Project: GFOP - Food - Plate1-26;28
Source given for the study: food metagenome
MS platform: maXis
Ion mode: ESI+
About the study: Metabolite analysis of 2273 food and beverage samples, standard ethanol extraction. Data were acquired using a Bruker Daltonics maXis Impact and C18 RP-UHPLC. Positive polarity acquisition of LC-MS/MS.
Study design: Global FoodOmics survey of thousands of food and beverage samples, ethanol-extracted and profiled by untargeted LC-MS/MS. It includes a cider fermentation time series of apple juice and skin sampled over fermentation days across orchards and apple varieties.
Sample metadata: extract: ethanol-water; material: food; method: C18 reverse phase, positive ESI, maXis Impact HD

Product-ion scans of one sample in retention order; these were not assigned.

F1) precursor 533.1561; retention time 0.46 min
{"peak_list": [[127.0381, 10], [145.0481, 12], [170.0329, 8], [182.0345, 10], [191.0391, 60], [200.0437, 81], [207.0182, 6], [209.0484, 34], [219.0151, 9], [261.0271, 13], [263.0623, 6], [272.0657, 39], [279.0408, 25], [281.0702, 100], [282.0695, 11], [291.0436, 6], [309.0540, 7], [321.0509, 12], [362.0950, 33], [381.0693, 6], [399.0797, 21], [441.0937, 8]]}

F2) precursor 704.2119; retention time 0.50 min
{"peak_list": [[145.0483, 6], [163.0611, 5], [203.0529, 7], [272.0651, 4], [281.0705, 12], [362.0964, 10], [365.1060, 100], [366.1091, 9]]}

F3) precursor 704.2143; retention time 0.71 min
{"peak_list": [[127.0395, 4], [145.0505, 8], [163.0591, 9], [200.0446, 4], [203.0519, 7], [272.0667, 6], [281.0707, 10], [362.0966, 12], [365.1047, 100], [366.1080, 12]]}

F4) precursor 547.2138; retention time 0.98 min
{"peak_list": [[146.0589, 10], [188.0703, 100], [189.0739, 15], [205.0973, 27]]}

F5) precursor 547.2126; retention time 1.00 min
{"peak_list": [[146.0597, 8], [188.0709, 100], [189.0736, 14], [205.0968, 29]]}

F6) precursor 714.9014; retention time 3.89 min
{"peak_list": [[115.0862, 6], [198.1225, 12], [226.1188, 43], [227.1223, 7], [243.1088, 9], [244.0930, 9], [261.1195, 9], [293.1598, 8], [310.1880, 15], [338.1805, 6], [339.2037, 7], [341.1469, 23], [358.1729, 100], [359.1744, 14], [381.2593, 7], [409.2580, 21], [410.2628, 6], [467.2655, 9], [577.3846, 14], [578.3804, 7], [605.3782, 45], [606.3798, 15]]}

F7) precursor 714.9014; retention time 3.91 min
{"peak_list": [[115.0882, 10], [198.1244, 12], [226.1177, 50], [227.1197, 7], [244.0944, 13], [261.1201, 18], [293.1614, 10], [310.1871, 21], [341.1449, 28], [358.1721, 100], [359.1765, 18], [365.1114, 8], [381.2633, 12], [409.2580, 27], [410.2640, 8], [435.2406, 8], [467.2589, 9], [577.3831, 22], [605.3782, 66], [606.3812, 19], [669.3009, 26], [670.3046, 11]]}

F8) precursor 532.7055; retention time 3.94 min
{"peak_list": [[242.0974, 10], [255.1074, 13], [299.1231, 20], [331.1378, 10], [340.1371, 23], [391.6546, 10], [395.6557, 13], [404.6590, 44], [405.1625, 27], [409.6551, 10], [418.6591, 23], [419.1593, 11], [436.6551, 13], [476.6951, 11], [478.6942, 9], [482.7026, 10], [491.6978, 17], [492.2015, 9], [500.7061, 100], [501.2068, 53], [501.7088, 16], [532.7062, 22]]}

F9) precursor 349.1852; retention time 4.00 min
{"peak_list": [[89.0596, 48], [99.0456, 47], [111.0449, 45], [133.0857, 49], [137.0629, 24], [155.0690, 43], [167.0654, 24], [287.1489, 37], [303.0143, 35], [303.1386, 100], [305.1545, 63], [306.1617, 27], [331.1723, 43], [347.1667, 61], [349.1841, 52]]}

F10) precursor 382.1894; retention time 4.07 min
{"peak_list": [[69.0358, 6], [87.0440, 8], [89.0615, 14], [99.0434, 12], [133.0861, 12], [161.0645, 6], [181.0382, 5], [207.0545, 8], [233.0706, 5], [251.0780, 10], [261.1305, 7], [303.1392, 13], [305.1596, 10], [331.1721, 13], [347.1694, 18], [349.1847, 14], [357.6711, 5], [375.2010, 13], [379.1764, 8], [379.6804, 17], [380.1852, 7], [382.1888, 100]]}

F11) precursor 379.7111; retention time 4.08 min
{"peak_list": [[87.0447, 89], [89.0591, 47], [99.0425, 42], [111.0436, 47], [133.0845, 49], [161.0645, 80], [182.0697, 32], [207.0560, 33], [233.0659, 66], [238.0978, 73], [251.0774, 35], [260.1115, 55], [277.0946, 61], [282.1201, 49], [303.1458, 59], [305.1575, 74], [331.1752, 71], [347.1679, 86], [349.1860, 48], [357.1650, 100], [357.6702, 47], [375.2022, 32]]}

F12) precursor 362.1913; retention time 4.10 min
{"peak_list": [[89.0611, 41], [127.0402, 50], [129.0602, 27], [185.0387, 30], [203.0505, 100], [207.0556, 32], [277.0943, 30], [315.6586, 25], [359.6832, 88], [362.1898, 100]]}
